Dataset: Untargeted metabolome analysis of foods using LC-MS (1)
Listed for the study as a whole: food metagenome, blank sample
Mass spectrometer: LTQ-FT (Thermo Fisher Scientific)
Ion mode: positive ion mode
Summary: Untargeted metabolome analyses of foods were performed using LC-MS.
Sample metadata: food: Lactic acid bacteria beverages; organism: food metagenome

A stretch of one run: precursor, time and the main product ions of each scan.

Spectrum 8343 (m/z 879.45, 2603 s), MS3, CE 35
m/z 502.456 I 9
m/z 520.432 I 5
m/z 609.439 I 5
m/z 617.414 I 3
m/z 635.382 I 100
m/z 746.513 I 10
m/z 764.296 I 4
m/z 782.446 I 2
m/z 861.454 I 5

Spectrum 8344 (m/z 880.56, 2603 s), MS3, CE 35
m/z 337.269 I 4
m/z 366.261 I 3
m/z 481.368 I 5
m/z 503.396 I 11
m/z 521.327 I 3
m/z 592.267 I 3
m/z 618.527 I 3
m/z 635.420 I 50
m/z 636.493 I 100
m/z 729.519 I 8
m/z 746.690 I 6
m/z 747.524 I 23
m/z 783.515 I 6
m/z 862.510 I 16

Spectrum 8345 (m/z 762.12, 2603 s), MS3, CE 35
m/z 631.070 I 24
m/z 640.219 I 35
m/z 671.686 I 34
m/z 680.549 I 66
m/z 698.352 I 22
m/z 703.652 I 100
m/z 705.555 I 20
m/z 712.340 I 81
m/z 713.026 I 51
m/z 739.103 I 37
m/z 743.701 I 17
m/z 744.376 I 90
m/z 747.962 I 70
m/z 748.623 I 41

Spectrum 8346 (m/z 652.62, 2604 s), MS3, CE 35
m/z 244.213 I 90
m/z 457.545 I 34
m/z 502.471 I 11
m/z 513.809 I 18
m/z 521.889 I 17
m/z 530.365 I 100
m/z 531.038 I 90
m/z 532.874 I 33
m/z 541.624 I 13
m/z 548.470 I 18
m/z 570.417 I 14
m/z 635.618 I 66
m/z 637.968 I 48
m/z 639.015 I 31

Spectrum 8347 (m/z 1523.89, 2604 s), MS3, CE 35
m/z 680.453 I 24
m/z 718.194 I 59
m/z 742.875 I 35
m/z 798.444 I 27
m/z 865.744 I 23
m/z 879.530 I 30
m/z 1080.181 I 60
m/z 1146.972 I 61
m/z 1224.735 I 33
m/z 1310.948 I 29
m/z 1487.595 I 46
m/z 1495.750 I 40
m/z 1505.651 I 100
m/z 1506.727 I 44

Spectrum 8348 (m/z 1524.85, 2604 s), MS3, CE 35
m/z 910.677 I 15
m/z 923.066 I 16
m/z 1017.225 I 24
m/z 1025.660 I 19
m/z 1116.629 I 17
m/z 1184.032 I 13
m/z 1262.263 I 16
m/z 1280.772 I 17
m/z 1281.688 I 14
m/z 1361.648 I 20
m/z 1488.637 I 13
m/z 1489.403 I 15
m/z 1506.607 I 100
m/z 1507.904 I 44

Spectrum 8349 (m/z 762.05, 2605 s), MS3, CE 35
m/z 597.556 I 14
m/z 612.692 I 39
m/z 623.469 I 34
m/z 639.885 I 18
m/z 656.138 I 27
m/z 680.507 I 48
m/z 703.675 I 100
m/z 704.617 I 35
m/z 712.700 I 100
m/z 739.232 I 28
m/z 739.970 I 33
m/z 743.972 I 64
m/z 746.699 I 17
m/z 748.123 I 80

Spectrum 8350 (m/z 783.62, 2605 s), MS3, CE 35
m/z 244.202 I 44
m/z 365.111 I 19
m/z 366.240 I 18
m/z 507.547 I 19
m/z 604.299 I 10
m/z 643.556 I 7
m/z 652.264 I 56
m/z 652.966 I 100
m/z 661.347 I 25
m/z 734.629 I 23

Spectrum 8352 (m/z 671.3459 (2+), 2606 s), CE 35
m/z 255.081 I 4
m/z 300.029 I 10
m/z 418.207 I 4
m/z 435.304 I 6
m/z 463.127 I 13
m/z 521.872 I 23
m/z 571.295 I 7
m/z 635.399 I 28
m/z 707.406 I 19
m/z 879.431 I 100
m/z 880.529 I 20
m/z 1042.552 I 30
m/z 1043.596 I 9
m/z 1141.788 I 5

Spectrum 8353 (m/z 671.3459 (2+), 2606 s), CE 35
m/z 300.123 I 15
m/z 435.268 I 11
m/z 440.500 I 6
m/z 463.133 I 21
m/z 521.999 I 24
m/z 571.458 I 11
m/z 635.438 I 29
m/z 636.445 I 11
m/z 707.377 I 23
m/z 708.454 I 6
m/z 879.463 I 100
m/z 880.503 I 42
m/z 1042.572 I 31
m/z 1043.565 I 14

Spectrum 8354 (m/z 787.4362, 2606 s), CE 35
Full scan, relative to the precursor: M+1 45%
m/z 323.290 I 9
m/z 392.244 I 4
m/z 394.324 I 3
m/z 412.243 I 5
m/z 470.360 I 11
m/z 539.341 I 4
m/z 543.437 I 19
m/z 557.457 I 7
m/z 628.519 I 4
m/z 638.438 I 38
m/z 639.577 I 4
m/z 640.487 I 16
m/z 656.485 I 100
m/z 769.441 I 13

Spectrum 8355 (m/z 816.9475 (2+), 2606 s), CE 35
m/z 351.288 I 40
m/z 379.123 I 35
m/z 450.203 I 16
m/z 478.230 I 38
m/z 530.445 I 33
m/z 591.330 I 13
m/z 928.594 I 100
m/z 929.630 I 35
m/z 1025.686 I 14
m/z 1042.671 I 66
m/z 1043.594 I 19
m/z 1138.504 I 12
m/z 1155.664 I 45
m/z 1156.743 I 28

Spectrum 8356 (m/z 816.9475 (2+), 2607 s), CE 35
m/z 351.219 I 45
m/z 379.012 I 44
m/z 450.225 I 22
m/z 478.137 I 68
m/z 479.201 I 17
m/z 530.476 I 39
m/z 628.087 I 25
m/z 928.616 I 100
m/z 929.629 I 40
m/z 1042.552 I 76
m/z 1043.627 I 25
m/z 1138.684 I 18
m/z 1155.644 I 54
m/z 1156.618 I 40

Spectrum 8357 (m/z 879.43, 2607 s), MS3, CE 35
m/z 337.333 I 4
m/z 365.561 I 2
m/z 481.100 I 3
m/z 502.442 I 20
m/z 538.706 I 3
m/z 609.391 I 5
m/z 617.367 I 2
m/z 634.786 I 5
m/z 635.504 I 100
m/z 728.585 I 3
m/z 746.539 I 14
m/z 749.913 I 3
m/z 764.634 I 4
m/z 861.624 I 5

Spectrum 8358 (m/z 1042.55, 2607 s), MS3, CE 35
m/z 456.579 I 16
m/z 481.286 I 11
m/z 502.535 I 25
m/z 617.311 I 6
m/z 618.137 I 9
m/z 635.394 I 100
m/z 649.409 I 7
m/z 667.511 I 5
m/z 744.186 I 5
m/z 764.466 I 14
m/z 782.441 I 86
m/z 879.934 I 8
m/z 909.536 I 44
m/z 1024.572 I 27

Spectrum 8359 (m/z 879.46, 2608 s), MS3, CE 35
m/z 271.104 I 2
m/z 337.368 I 3
m/z 481.362 I 3
m/z 502.361 I 11
m/z 609.464 I 5
m/z 617.599 I 3
m/z 635.411 I 100
m/z 728.377 I 2
m/z 746.481 I 25
m/z 764.456 I 5
m/z 782.487 I 5
m/z 861.433 I 7

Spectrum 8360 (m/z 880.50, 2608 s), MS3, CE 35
m/z 481.330 I 4
m/z 482.453 I 4
m/z 502.475 I 10
m/z 503.483 I 12
m/z 520.257 I 6
m/z 610.014 I 5
m/z 617.472 I 9
m/z 618.418 I 5
m/z 635.407 I 96
m/z 636.476 I 100
m/z 747.488 I 18
m/z 765.337 I 10
m/z 782.481 I 7
m/z 862.490 I 15

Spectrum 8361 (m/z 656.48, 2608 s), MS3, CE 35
m/z 226.060 I 9
m/z 323.231 I 41
m/z 375.736 I 5
m/z 410.341 I 14
m/z 470.473 I 6
m/z 472.201 I 11
m/z 473.439 I 5
m/z 491.218 I 11
m/z 493.277 I 5
m/z 509.351 I 6
m/z 610.556 I 10
m/z 628.327 I 13
m/z 638.385 I 100
m/z 639.468 I 20

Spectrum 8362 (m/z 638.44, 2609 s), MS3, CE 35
m/z 226.103 I 11
m/z 275.007 I 12
m/z 305.136 I 17
m/z 323.268 I 100
m/z 392.129 I 14
m/z 396.112 I 19
m/z 400.808 I 13
m/z 491.172 I 13
m/z 510.156 I 24
m/z 527.730 I 13
m/z 593.605 I 12
m/z 603.486 I 37
m/z 620.394 I 10
m/z 621.449 I 60

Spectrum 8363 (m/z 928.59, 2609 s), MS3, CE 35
m/z 284.280 I 25
m/z 286.268 I 22
m/z 399.671 I 20
m/z 527.421 I 29
m/z 530.574 I 100
m/z 591.426 I 18
m/z 594.490 I 54
m/z 608.689 I 32
m/z 626.549 I 35
m/z 717.598 I 17
m/z 754.692 I 39
m/z 779.339 I 19
m/z 850.734 I 20
m/z 911.695 I 45

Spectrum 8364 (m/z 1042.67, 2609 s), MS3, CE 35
m/z 530.610 I 47
m/z 740.462 I 9
m/z 832.383 I 14
m/z 988.138 I 9
m/z 1008.614 I 14
m/z 1024.800 I 43
m/z 1025.612 I 100

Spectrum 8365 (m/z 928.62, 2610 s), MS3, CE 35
m/z 457.702 I 16
m/z 495.263 I 25
m/z 512.499 I 29
m/z 530.573 I 66
m/z 626.317 I 38
m/z 753.856 I 22
m/z 754.663 I 30
m/z 763.538 I 25
m/z 771.522 I 37
m/z 867.679 I 19
m/z 886.570 I 32
m/z 894.594 I 23
m/z 910.651 I 78
m/z 911.643 I 100

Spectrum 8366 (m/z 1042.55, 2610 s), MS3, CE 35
m/z 453.434 I 3
m/z 530.545 I 12
m/z 607.239 I 6
m/z 628.442 I 5
m/z 701.434 I 7
m/z 712.405 I 7
m/z 831.689 I 16
m/z 910.629 I 4
m/z 928.562 I 4
m/z 929.770 I 4
m/z 1006.660 I 3
m/z 1007.507 I 3
m/z 1024.766 I 11
m/z 1025.789 I 100

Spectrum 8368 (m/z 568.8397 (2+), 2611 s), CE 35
m/z 387.335 I 5
m/z 394.305 I 3
m/z 405.259 I 41
m/z 453.756 I 14
m/z 489.294 I 20
m/z 503.315 I 100
m/z 522.325 I 4
m/z 545.911 I 4
m/z 601.433 I 8
m/z 615.513 I 4
m/z 732.415 I 67
m/z 743.512 I 14
m/z 906.539 I 19
m/z 1005.586 I 23

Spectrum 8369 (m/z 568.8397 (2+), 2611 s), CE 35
m/z 405.301 I 31
m/z 406.359 I 5
m/z 453.881 I 14
m/z 489.509 I 17
m/z 503.494 I 100
m/z 601.389 I 5
m/z 615.434 I 5
m/z 732.439 I 50
m/z 733.529 I 18
m/z 743.498 I 10
m/z 744.557 I 4
m/z 906.549 I 12
m/z 1005.644 I 21
m/z 1006.590 I 7

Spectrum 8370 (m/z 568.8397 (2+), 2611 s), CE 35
m/z 405.263 I 42
m/z 406.260 I 11
m/z 453.974 I 16
m/z 489.352 I 14
m/z 490.039 I 12
m/z 503.370 I 100
m/z 503.989 I 59
m/z 601.395 I 9
m/z 732.501 I 55
m/z 733.464 I 31
m/z 743.484 I 11
m/z 906.511 I 15
m/z 1005.611 I 17
m/z 1006.604 I 14

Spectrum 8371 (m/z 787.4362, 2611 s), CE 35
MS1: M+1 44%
m/z 323.259 I 6
m/z 394.377 I 3
m/z 412.347 I 5
m/z 470.393 I 12
m/z 539.407 I 8
m/z 543.372 I 31
m/z 557.318 I 13
m/z 628.493 I 3
m/z 638.314 I 36
m/z 640.401 I 19
m/z 656.466 I 100
m/z 751.430 I 3
m/z 752.641 I 3
m/z 769.396 I 18

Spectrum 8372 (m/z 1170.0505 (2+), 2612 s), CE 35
m/z 1008.238 I 7
m/z 1047.295 I 44
m/z 1053.228 I 14
m/z 1062.228 I 100
m/z 1152.134 I 10
m/z 1924.412 I 5
m/z 1948.578 I 15
m/z 1969.241 I 19
m/z 1984.740 I 17
m/z 1987.833 I 7
m/z 1990.579 I 7
m/z 1994.280 I 4
m/z 1995.588 I 4
m/z 1998.447 I 7

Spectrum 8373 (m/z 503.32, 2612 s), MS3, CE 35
m/z 339.228 I 4
m/z 405.339 I 38
m/z 425.550 I 3
m/z 433.481 I 3
m/z 438.180 I 6
m/z 439.573 I 4
m/z 446.222 I 4
m/z 446.854 I 10
m/z 453.700 I 13
m/z 489.360 I 100
m/z 494.303 I 13

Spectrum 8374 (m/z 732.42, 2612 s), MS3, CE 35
m/z 339.265 I 13
m/z 391.112 I 9
m/z 456.929 I 3
m/z 474.345 I 6
m/z 502.352 I 36
m/z 504.530 I 3
m/z 522.360 I 3
m/z 531.966 I 3
m/z 573.328 I 16
m/z 583.543 I 4
m/z 584.317 I 8
m/z 601.389 I 100
m/z 714.367 I 9

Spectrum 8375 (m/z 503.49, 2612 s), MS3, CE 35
m/z 339.371 I 6
m/z 365.243 I 2
m/z 405.276 I 37
m/z 406.390 I 2
m/z 446.803 I 8
m/z 453.803 I 11
m/z 454.673 I 2
m/z 480.826 I 5
m/z 485.505 I 2
m/z 489.457 I 100
m/z 490.490 I 7
m/z 494.694 I 32

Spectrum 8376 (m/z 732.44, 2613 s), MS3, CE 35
m/z 339.317 I 14
m/z 360.241 I 3
m/z 391.328 I 4
m/z 473.414 I 4
m/z 474.386 I 3
m/z 502.332 I 31
m/z 522.326 I 6
m/z 556.305 I 3
m/z 573.347 I 16
m/z 584.270 I 6
m/z 601.344 I 100
m/z 645.542 I 2
m/z 697.539 I 2
m/z 714.370 I 11

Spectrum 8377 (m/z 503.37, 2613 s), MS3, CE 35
m/z 249.163 I 3
m/z 277.019 I 4
m/z 339.316 I 5
m/z 391.371 I 2
m/z 405.339 I 39
m/z 406.387 I 6
m/z 446.904 I 9
m/z 453.960 I 11
m/z 459.645 I 3
m/z 480.633 I 5
m/z 486.870 I 4
m/z 489.475 I 100
m/z 494.652 I 14

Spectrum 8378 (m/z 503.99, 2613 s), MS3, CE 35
m/z 210.849 I 2
m/z 277.069 I 3
m/z 339.212 I 7
m/z 389.430 I 3
m/z 405.317 I 59
m/z 406.297 I 9
m/z 438.221 I 3
m/z 446.850 I 22
m/z 453.942 I 12
m/z 480.986 I 4
m/z 481.722 I 4
m/z 489.606 I 100
m/z 490.866 I 5
m/z 494.642 I 7

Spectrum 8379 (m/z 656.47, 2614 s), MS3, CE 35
m/z 226.239 I 5
m/z 299.246 I 5
m/z 323.296 I 25
m/z 392.221 I 8
m/z 470.370 I 8
m/z 491.304 I 11
m/z 509.129 I 12
m/z 545.203 I 10
m/z 610.441 I 17
m/z 621.279 I 15
m/z 626.566 I 5
m/z 628.396 I 34
m/z 638.360 I 100
m/z 639.469 I 20

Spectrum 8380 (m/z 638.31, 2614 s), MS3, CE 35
m/z 258.745 I 14
m/z 295.245 I 6
m/z 305.078 I 3
m/z 323.238 I 100
m/z 340.520 I 5
m/z 447.520 I 4
m/z 510.451 I 3
m/z 594.315 I 16
m/z 596.162 I 6
m/z 610.437 I 46
m/z 620.441 I 21
m/z 621.429 I 44

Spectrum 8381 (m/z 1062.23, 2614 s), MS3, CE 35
m/z 415.268 I 31
m/z 505.510 I 21
m/z 840.936 I 20
m/z 846.118 I 26
m/z 855.000 I 30
m/z 891.256 I 24
m/z 894.891 I 33
m/z 923.587 I 35
m/z 942.069 I 22
m/z 951.247 I 50
m/z 960.098 I 50
m/z 960.805 I 27
m/z 1043.949 I 100
m/z 1044.617 I 33

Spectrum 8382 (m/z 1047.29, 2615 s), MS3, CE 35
m/z 403.116 I 58
m/z 592.432 I 52
m/z 745.495 I 49
m/z 752.391 I 51
m/z 784.211 I 71
m/z 802.090 I 60
m/z 840.487 I 67
m/z 852.349 I 50
m/z 879.679 I 87
m/z 884.821 I 83
m/z 923.498 I 88
m/z 944.947 I 73
m/z 945.577 I 80
m/z 1029.418 I 100

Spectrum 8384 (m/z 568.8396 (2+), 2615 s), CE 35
m/z 387.353 I 3
m/z 394.245 I 3
m/z 405.237 I 35
m/z 453.701 I 12
m/z 489.330 I 19
m/z 503.330 I 100
m/z 601.378 I 8
m/z 615.550 I 6
m/z 732.424 I 68
m/z 743.426 I 14
m/z 877.510 I 3
m/z 892.564 I 3
m/z 906.572 I 17
m/z 1005.562 I 27

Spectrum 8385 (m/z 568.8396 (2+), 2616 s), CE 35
m/z 394.305 I 4
m/z 405.279 I 31
m/z 406.306 I 4
m/z 453.861 I 14
m/z 489.486 I 17
m/z 503.453 I 100
m/z 601.322 I 6
m/z 732.429 I 52
m/z 733.553 I 15
m/z 743.494 I 13
m/z 906.523 I 13
m/z 907.603 I 5
m/z 1005.589 I 19
m/z 1006.573 I 8

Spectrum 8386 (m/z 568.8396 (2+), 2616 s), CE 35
m/z 405.269 I 37
m/z 406.313 I 8
m/z 453.963 I 15
m/z 489.356 I 13
m/z 489.985 I 8
m/z 503.360 I 100
m/z 503.968 I 52
m/z 732.394 I 54
m/z 733.462 I 21
m/z 743.454 I 11
m/z 906.526 I 12
m/z 907.540 I 8
m/z 1005.604 I 16
m/z 1006.586 I 11

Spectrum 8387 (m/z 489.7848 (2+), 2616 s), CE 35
m/z 326.271 I 54
m/z 635.481 I 3
m/z 653.359 I 100

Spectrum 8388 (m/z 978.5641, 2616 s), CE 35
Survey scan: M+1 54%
m/z 326.250 I 10
m/z 340.260 I 5
m/z 425.348 I 3
m/z 453.318 I 5
m/z 522.132 I 10
m/z 590.467 I 3
m/z 618.407 I 12
m/z 625.427 I 3
m/z 635.355 I 56
m/z 636.438 I 26
m/z 653.430 I 100
m/z 750.512 I 4
m/z 778.492 I 38
m/z 871.388 I 3

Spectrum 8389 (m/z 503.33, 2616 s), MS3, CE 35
m/z 339.324 I 3
m/z 382.801 I 2
m/z 387.360 I 4
m/z 405.301 I 32
m/z 446.843 I 9
m/z 453.822 I 12
m/z 480.927 I 10
m/z 489.412 I 100
m/z 490.235 I 3
m/z 494.266 I 11
m/z 494.976 I 2

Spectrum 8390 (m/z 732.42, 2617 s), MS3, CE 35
m/z 292.128 I 3
m/z 339.160 I 9
m/z 391.428 I 7
m/z 471.179 I 3
m/z 473.609 I 3
m/z 502.242 I 28
m/z 504.360 I 3
m/z 522.252 I 5
m/z 556.343 I 3
m/z 573.444 I 14
m/z 583.588 I 6
m/z 584.546 I 4
m/z 601.289 I 100
m/z 714.417 I 13

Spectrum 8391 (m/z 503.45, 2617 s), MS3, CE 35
m/z 210.809 I 3
m/z 339.131 I 6
m/z 389.439 I 3
m/z 405.232 I 54
m/z 406.429 I 3
m/z 439.634 I 4
m/z 446.800 I 11
m/z 447.445 I 3
m/z 453.781 I 14
m/z 480.869 I 4
m/z 489.456 I 100
m/z 494.324 I 14
m/z 494.945 I 10
m/z 495.585 I 4

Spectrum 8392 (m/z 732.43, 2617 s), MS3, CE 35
m/z 339.249 I 14
m/z 391.193 I 7
m/z 474.289 I 3
m/z 502.264 I 29
m/z 555.979 I 4
m/z 573.385 I 13
m/z 583.286 I 3
m/z 584.309 I 5
m/z 601.318 I 100
m/z 714.426 I 13

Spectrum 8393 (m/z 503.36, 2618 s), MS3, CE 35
m/z 183.457 I 3
m/z 211.105 I 3
m/z 339.345 I 5
m/z 405.241 I 53
m/z 406.183 I 7
m/z 447.091 I 22
m/z 453.740 I 18
m/z 454.366 I 2
m/z 481.054 I 6
m/z 485.588 I 3
m/z 489.529 I 100
m/z 490.270 I 3
m/z 491.144 I 3
m/z 494.562 I 23

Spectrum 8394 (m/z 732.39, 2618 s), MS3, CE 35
m/z 339.235 I 11
m/z 391.148 I 5
m/z 474.159 I 3
m/z 502.373 I 24
m/z 504.385 I 2
m/z 522.328 I 3
m/z 532.662 I 3
m/z 556.326 I 3
m/z 573.240 I 10
m/z 583.561 I 3
m/z 584.360 I 10
m/z 601.341 I 100
m/z 714.469 I 9

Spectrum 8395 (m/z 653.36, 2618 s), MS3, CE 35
m/z 453.388 I 10
m/z 522.201 I 7
m/z 523.318 I 3
m/z 607.295 I 2
m/z 618.322 I 8
m/z 625.309 I 3
m/z 635.397 I 100
m/z 636.494 I 36

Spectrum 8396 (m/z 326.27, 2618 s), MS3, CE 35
m/z 125.887 I 3
m/z 195.046 I 12
m/z 229.214 I 100
m/z 308.324 I 2

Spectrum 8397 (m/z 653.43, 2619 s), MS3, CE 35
m/z 280.227 I 2
m/z 340.287 I 3
m/z 453.421 I 10
m/z 522.278 I 12
m/z 591.225 I 3
m/z 607.425 I 6
m/z 618.267 I 18
m/z 625.302 I 5
m/z 635.371 I 100
m/z 636.446 I 45

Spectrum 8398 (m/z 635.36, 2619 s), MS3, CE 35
m/z 312.274 I 10
m/z 340.270 I 33
m/z 425.206 I 27
m/z 435.430 I 12
m/z 452.720 I 12
m/z 453.448 I 66
m/z 494.007 I 10
m/z 504.317 I 12
m/z 505.244 I 16
m/z 522.271 I 100
m/z 590.430 I 38
m/z 607.309 I 27
m/z 617.807 I 14
m/z 618.492 I 43

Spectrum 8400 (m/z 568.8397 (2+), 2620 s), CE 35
m/z 387.375 I 3
m/z 405.328 I 38
m/z 453.723 I 12
m/z 489.343 I 20
m/z 503.293 I 100
m/z 522.224 I 5
m/z 601.447 I 9
m/z 615.493 I 5
m/z 732.429 I 62
m/z 743.479 I 13
m/z 877.498 I 4
m/z 892.438 I 4
m/z 906.590 I 23
m/z 1005.596 I 25

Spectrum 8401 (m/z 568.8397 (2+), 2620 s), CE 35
m/z 405.289 I 31
m/z 406.282 I 5
m/z 453.913 I 10
m/z 489.298 I 10
m/z 489.979 I 5
m/z 503.496 I 100
m/z 601.223 I 5
m/z 732.426 I 45
m/z 733.428 I 14
m/z 743.529 I 12
m/z 906.463 I 12
m/z 907.677 I 6
m/z 1005.595 I 16
m/z 1006.725 I 6

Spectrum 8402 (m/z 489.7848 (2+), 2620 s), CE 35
m/z 326.295 I 45
m/z 635.323 I 2
m/z 653.456 I 100

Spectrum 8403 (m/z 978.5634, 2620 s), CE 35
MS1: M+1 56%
m/z 326.237 I 7
m/z 340.304 I 3
m/z 425.239 I 2
m/z 453.372 I 9
m/z 522.171 I 10
m/z 590.213 I 3
m/z 601.374 I 3
m/z 618.373 I 10
m/z 635.388 I 53
m/z 636.468 I 19
m/z 653.399 I 100
m/z 750.472 I 3
m/z 778.455 I 42
m/z 960.564 I 3

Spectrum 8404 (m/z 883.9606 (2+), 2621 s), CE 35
m/z 653.032 I 53
m/z 707.434 I 22
m/z 734.659 I 68
m/z 784.157 I 14
m/z 811.236 I 18
m/z 1060.534 I 55
m/z 1061.610 I 23
m/z 1304.055 I 13
m/z 1304.788 I 76
m/z 1305.719 I 41
m/z 1505.697 I 9
m/z 1522.963 I 26
m/z 1523.830 I 100
m/z 1524.846 I 75

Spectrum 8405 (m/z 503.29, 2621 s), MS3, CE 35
m/z 183.090 I 2
m/z 249.215 I 2
m/z 339.360 I 6
m/z 391.378 I 5
m/z 405.276 I 48
m/z 433.031 I 3
m/z 446.781 I 11
m/z 453.780 I 17
m/z 480.595 I 7
m/z 489.354 I 100
m/z 490.137 I 2
m/z 494.392 I 24

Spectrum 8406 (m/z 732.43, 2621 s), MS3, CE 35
m/z 339.191 I 11
m/z 362.853 I 3
m/z 391.241 I 7
m/z 433.354 I 3
m/z 471.266 I 2
m/z 484.076 I 3
m/z 485.164 I 3
m/z 502.250 I 20
m/z 504.508 I 2
m/z 522.367 I 10
m/z 573.365 I 5
m/z 584.254 I 4
m/z 601.417 I 100
m/z 714.390 I 18
